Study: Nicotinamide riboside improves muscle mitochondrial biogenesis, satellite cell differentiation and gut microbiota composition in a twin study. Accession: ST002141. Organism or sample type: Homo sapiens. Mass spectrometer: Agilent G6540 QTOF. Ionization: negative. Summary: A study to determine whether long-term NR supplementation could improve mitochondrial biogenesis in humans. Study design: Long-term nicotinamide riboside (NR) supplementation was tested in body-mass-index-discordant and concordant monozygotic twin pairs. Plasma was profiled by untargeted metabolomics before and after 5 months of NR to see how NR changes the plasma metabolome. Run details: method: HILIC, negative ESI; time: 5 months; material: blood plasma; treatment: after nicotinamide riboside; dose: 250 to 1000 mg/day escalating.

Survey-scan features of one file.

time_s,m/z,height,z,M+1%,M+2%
714,412.992,1.2e3,-,-,-
714,543.000,1.1e3,-,-,-
714,600.996,1.1e3,-,-,-
714,893.009,9.4e2,-,-,-
714,865.010,9.2e2,-,-,-
714,919.009,8.7e2,-,-,-
714,476.996,1.3e3,-,-,-
714,641.000,1.2e3,-,-,-
714,475.001,1.1e3,-,-,-
714,588.996,1.1e3,-,-,-
714,895.006,1.0e3,-,-,-
714,921.005,1.0e3,-,-,-
715,703.007,1.1e3,-,-,-
715,366.996,1.1e3,-,-,-
715,746.997,1.1e3,-,-,-
715,855.006,8.6e2,-,-,-
716,637.003,1.2e3,-,-,-
716,478.998,1.2e3,-,-,-
716,334.987,1.1e3,-,-,-
716,658.996,1.1e3,-,-,-
716,348.998,1.1e3,-,-,-
716,1035.007,9.4e2,-,-,-
716,364.997,8.7e2,-,-,-
716,887.002,8.7e2,-,-,-
716,935.007,8.2e2,-,-,-
716,684.997,1.3e3,-,-,-
716,302.995,1.3e3,-,-,-
716,526.992,1.2e3,-,-,-
716,370.992,1.0e3,-,-,-
716,288.992,9.8e2,-,-,-
717,574.992,1.2e3,-,-,-
717,803.007,1.2e3,1,50,-
717,370.998,1.1e3,-,-,-
717,809.003,1.1e3,-,-,-
717,352.989,1.1e3,-,-,-
717,767.001,9.8e2,-,-,-
717,274.995,9.7e2,-,-,-
717,825.012,9.4e2,-,-,-
717,841.005,9.1e2,-,-,-
717,969.010,8.3e2,-,-,-
717,420.996,1.3e3,-,-,-
717,330.993,1.1e3,-,-,-
717,807.003,8.9e2,-,-,-
717,280.991,8.5e2,-,-,-
718,512.999,1.3e3,-,-,-
718,622.999,1.2e3,-,-,-
718,322.991,1.2e3,-,-,-
718,602.999,1.1e3,-,-,-
718,360.992,1.1e3,-,-,-
718,731.005,1.1e3,-,-,-
718,791.004,9.8e2,-,-,-
719,656.999,1.3e3,-,-,-
719,590.994,1.1e3,-,-,-
719,691.001,1.0e3,-,-,-
719,238.996,9.2e2,-,-,-
719,933.004,9.2e2,-,-,-
719,799.011,8.2e2,-,-,-
719,619.006,1.2e3,-,-,-
719,366.992,1.1e3,-,-,-
719,857.012,8.6e2,-,-,-
720,545.001,1.1e3,-,-,-
720,336.989,1.1e3,-,-,-
720,709.004,1.1e3,-,-,-
720,510.994,1.1e3,-,-,-
720,620.999,1.0e3,-,-,-
721,404.999,1.2e3,-,-,-
721,615.003,1.2e3,-,-,-
721,638.999,1.2e3,-,-,-
721,304.995,9.6e2,-,-,-
721,278.991,8.6e2,-,-,-
721,282.997,8.5e2,-,-,-
721,868.998,1.1e3,-,-,-
721,254.989,1.0e3,-,-,-
721,720.999,1.0e3,-,-,-
721,290.988,1.0e3,-,-,-
721,748.997,9.3e2,-,-,-
722,274.993,1.3e3,-,-,-
722,246.984,1.0e3,-,-,-
722,291.008,8.3e2,-,-,-
722,643.002,1.2e3,-,-,-
722,699.000,1.1e3,-,-,-
722,835.008,1.0e3,-,-,-
722,252.992,9.5e2,-,-,-
723,594.998,1.2e3,-,-,-
723,624.999,1.2e3,-,-,-
723,667.004,1.1e3,-,-,-
723,981.006,9.1e2,-,-,-
723,756.999,8.6e2,-,-,-
724,342.994,1.3e3,-,-,-
724,258.997,1.2e3,-,-,-
724,461.000,1.2e3,-,-,-
724,316.994,1.0e3,-,-,-
724,272.997,8.5e2,-,-,-
724,396.997,1.2e3,-,-,-
724,629.000,1.2e3,-,-,-
724,649.001,1.1e3,-,-,-
724,611.003,9.6e2,-,-,-
724,754.993,8.3e2,-,-,-
725,510.994,1.2e3,-,-,-
725,693.002,1.2e3,-,-,-
725,334.993,1.0e3,-,-,-
725,700.994,1.0e3,-,-,-
725,589.003,1.2e3,-,-,-
725,370.994,1.2e3,-,-,-
725,392.996,1.1e3,-,-,-
725,771.005,1.1e3,-,-,-
725,508.988,1.0e3,-,-,-
725,957.004,9.8e2,-,-,-
725,805.002,9.4e2,-,-,-
725,290.996,9.2e2,-,-,-
725,286.992,8.2e2,-,-,-
726,577.004,1.0e3,-,-,-
726,659.004,9.9e2,-,-,-
726,863.006,9.3e2,-,-,-
726,869.000,8.5e2,-,-,-
726,831.004,8.5e2,-,-,-
726,885.004,8.2e2,-,-,-
727,619.001,1.2e3,-,-,-
727,444.994,1.2e3,-,-,-
727,398.994,1.2e3,-,-,-
727,339.001,1.2e3,-,-,-
727,759.005,1.1e3,-,-,-
727,1009.007,9.5e2,-,-,-
727,851.008,8.6e2,-,-,-
727,550.991,1.2e3,-,-,-
727,404.994,1.1e3,-,-,-
727,486.994,1.1e3,-,-,-
727,827.000,1.0e3,-,-,-
727,817.009,1.0e3,-,-,-
727,242.991,9.7e2,-,-,-
727,284.996,9.1e2,-,-,-
728,430.991,1.2e3,-,-,-
728,574.999,1.2e3,-,-,-
728,540.992,1.2e3,-,-,-
728,412.991,1.1e3,-,-,-
728,624.994,1.1e3,-,-,-
728,793.001,1.1e3,-,-,-
728,312.990,1.1e3,-,-,-
728,796.995,1.0e3,-,-,-
728,476.988,9.9e2,-,-,-
728,790.995,1.1e3,-,-,-
728,762.999,1.0e3,-,-,-
728,741.002,9.8e2,-,-,-
728,258.980,8.4e2,-,-,-
729,739.003,1.1e3,-,-,-
729,679.007,9.9e2,-,-,-
729,717.005,9.6e2,-,-,-
729,889.013,8.6e2,-,-,-
730,422.994,1.3e3,-,-,-
730,670.999,1.2e3,-,-,-
730,554.998,1.2e3,-,-,-
730,432.998,1.2e3,-,-,-
730,674.996,1.1e3,-,-,-
730,246.999,1.1e3,-,-,-
730,250.992,1.1e3,-,-,-
730,753.000,1.0e3,-,-,-
730,463.001,1.0e3,-,-,-
730,719.000,1.0e3,-,-,-
730,286.987,8.9e2,-,-,-
730,827.013,8.7e2,-,-,-
730,236.982,1.3e3,-,-,-
730,531.003,1.2e3,-,-,-
730,622.992,1.1e3,-,-,-
731,458.996,1.3e3,-,-,-
731,452.994,1.2e3,-,-,-
731,530.998,1.2e3,-,-,-
731,280.995,8.8e2,-,-,-
732,711.002,1.2e3,-,-,-
732,352.991,1.2e3,-,-,-
732,420.999,1.1e3,-,-,-
732,361.000,1.1e3,-,-,-
732,212.995,8.2e2,-,-,-
732,576.998,1.2e3,-,-,-
732,444.998,1.2e3,-,-,-
732,588.994,1.1e3,-,-,-
732,776.997,1.1e3,-,-,-
732,291.006,9.6e2,-,-,-
732,238.995,9.2e2,-,-,-
732,810.997,8.7e2,-,-,-
732,861.006,8.2e2,-,-,-
733,819.010,1.2e3,-,-,-
733,721.004,1.0e3,-,-,-
733,797.008,9.9e2,-,-,-
733,761.002,9.7e2,-,-,-
733,1020.997,8.3e2,-,-,-
733,691.003,1.2e3,-,-,-
733,606.993,1.0e3,-,-,-
733,684.997,9.9e2,-,-,-
733,703.003,9.8e2,-,-,-
733,741.009,8.7e2,-,-,-
733,1039.012,8.5e2,-,-,-
733,953.008,8.4e2,-,-,-
734,468.990,1.3e3,-,-,-
734,392.994,1.2e3,-,-,-
734,669.005,1.1e3,-,-,-
734,692.996,9.6e2,-,-,-
734,773.000,9.3e2,-,-,-
734,252.990,9.3e2,-,-,-
735,571.000,1.2e3,-,-,-
735,826.999,8.6e2,-,-,-
735,328.991,1.3e3,-,-,-
735,380.996,1.2e3,-,-,-
735,334.989,1.1e3,-,-,-
735,370.992,1.1e3,-,-,-
735,825.004,9.7e2,-,-,-
736,436.999,1.2e3,-,-,-
736,737.003,1.2e3,-,-,-
736,370.997,1.1e3,-,-,-
736,284.995,9.4e2,-,-,-
736,310.996,8.3e2,-,-,-
736,935.006,8.3e2,-,-,-
736,304.995,8.3e2,-,-,-
736,544.996,1.2e3,-,-,-
736,899.008,1.0e3,-,-,-
736,424.997,1.0e3,-,-,-
736,569.003,9.7e2,-,-,-
736,945.001,9.3e2,-,-,-
737,248.998,8.3e2,-,-,-
738,444.990,1.2e3,-,-,-
738,657.007,1.1e3,-,-,-
738,546.991,1.1e3,-,-,-
738,725.007,1.0e3,-,-,-
738,791.005,9.5e2,-,-,-
738,909.012,8.9e2,-,-,-
738,259.002,1.3e3,-,-,-
738,801.006,9.8e2,-,-,-
739,244.989,1.3e3,-,-,-
739,354.990,1.2e3,-,-,-
739,769.003,1.2e3,-,-,-
739,865.003,1.1e3,-,-,-
739,719.004,9.8e2,-,-,-
739,853.012,9.3e2,-,-,-
739,831.002,8.3e2,-,-,-
739,398.999,1.2e3,-,-,-
739,695.010,1.1e3,1,43,-
739,366.989,1.1e3,-,-,-
739,741.000,1.0e3,-,-,-
739,645.003,1.0e3,-,-,-
739,799.003,8.9e2,-,-,-
740,487.000,1.3e3,-,-,-
740,713.003,1.3e3,-,-,-
740,639.002,1.1e3,-,-,-
740,266.990,9.0e2,-,-,-
740,724.995,8.7e2,-,-,-
741,226.994,1.2e3,-,-,-
741,540.994,1.2e3,-,-,-
741,747.001,1.1e3,-,-,-
741,690.997,9.6e2,-,-,-
741,689.005,1.1e3,-,-,-
741,288.997,9.4e2,-,-,-
741,817.011,9.3e2,-,-,-
742,316.992,1.3e3,-,-,-
742,330.997,1.1e3,-,-,-
742,806.997,1.0e3,-,-,-
742,348.992,9.9e2,-,-,-
742,364.992,9.7e2,-,-,-
742,779.013,9.0e2,1,60,-
742,1019.011,8.7e2,-,-,-
743,692.997,9.7e2,-,-,-
743,969.016,8.1e2,-,-,-
743,644.994,1.1e3,-,-,-
743,474.992,1.0e3,-,-,-
743,272.996,9.4e2,-,-,-
743,889.002,9.1e2,-,-,-
744,541.001,1.3e3,-,-,-
744,512.996,1.1e3,-,-,-
744,298.994,1.1e3,-,-,-
744,715.001,9.9e2,-,-,-
744,933.015,8.9e2,-,-,-
744,240.992,8.9e2,-,-,-
745,636.994,1.3e3,-,-,-
745,398.999,1.0e3,-,-,-
746,811.001,1.0e3,-,-,-
747,570.996,1.2e3,-,-,-
747,718.994,8.5e2,-,-,-
747,953.000,8.2e2,-,-,-
747,466.989,1.1e3,-,-,-
748,804.998,8.2e2,-,-,-
